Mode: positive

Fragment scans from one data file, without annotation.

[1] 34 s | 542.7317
 Product m/z     Relative
     122.925          999
     206.886          531
     290.848          550

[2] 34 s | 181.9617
 Product m/z     Relative
     181.962          999

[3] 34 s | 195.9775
 Product m/z     Relative
     195.977          999

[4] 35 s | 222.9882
 Product m/z     Relative
     222.988          999

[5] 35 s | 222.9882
 Product m/z     Relative
      54.774           55
      61.803           59
      87.264           62
      96.834          101
     109.302           72
     123.991           67
     155.211           63
     193.464           71
     222.989          999

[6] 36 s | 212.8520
 Product m/z     Relative
     212.852          999

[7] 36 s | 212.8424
 Product m/z     Relative
      55.815          513
      94.930          651
      96.836          999
      99.859          557

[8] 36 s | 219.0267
 Product m/z     Relative
     219.027          999

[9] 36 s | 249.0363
 Product m/z     Relative
     249.036          999

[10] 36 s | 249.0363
 Product m/z     Relative
     120.066          139
     129.004          999
     143.019          521
     147.014          645
     155.019          434
     159.014          278
     161.030          141
     173.030          191
     189.025          732
     221.052          153

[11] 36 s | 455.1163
 Product m/z     Relative
     455.117          999

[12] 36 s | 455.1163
 Product m/z     Relative
     112.896          351
     175.864            9
     245.051           10
     381.078            9
     455.116          999

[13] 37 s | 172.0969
 Product m/z     Relative
     172.097          999

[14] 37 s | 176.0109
 Product m/z     Relative
     176.011          999

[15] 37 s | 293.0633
 Product m/z     Relative
     293.064          999

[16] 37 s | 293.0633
 Product m/z     Relative
     143.019           37
     155.018           21
     293.064          999

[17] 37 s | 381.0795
 Product m/z     Relative
     381.080          999

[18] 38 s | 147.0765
 Product m/z     Relative
     143.081           38
     147.076          999

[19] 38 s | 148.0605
 Product m/z     Relative
     144.066           51
     148.060          999

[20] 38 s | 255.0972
 Product m/z     Relative
     255.097          999

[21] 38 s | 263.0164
 Product m/z     Relative
     263.016          999

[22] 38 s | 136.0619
 Product m/z     Relative
     133.061            7
     136.062          999

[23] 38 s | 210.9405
 Product m/z     Relative
     210.941          999

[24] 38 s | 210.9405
 Product m/z     Relative
      68.102          380
      73.029          434
     105.034          388
     141.922          487
     210.941          999

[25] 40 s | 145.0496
 Product m/z     Relative
     145.049          999

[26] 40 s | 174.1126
 Product m/z     Relative
     174.112          999

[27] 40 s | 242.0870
 Product m/z     Relative
     242.087          999

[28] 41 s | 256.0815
 Product m/z     Relative
     256.082          999

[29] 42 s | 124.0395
 Product m/z     Relative
     124.039          999

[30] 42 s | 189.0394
 Product m/z     Relative
     189.039          999
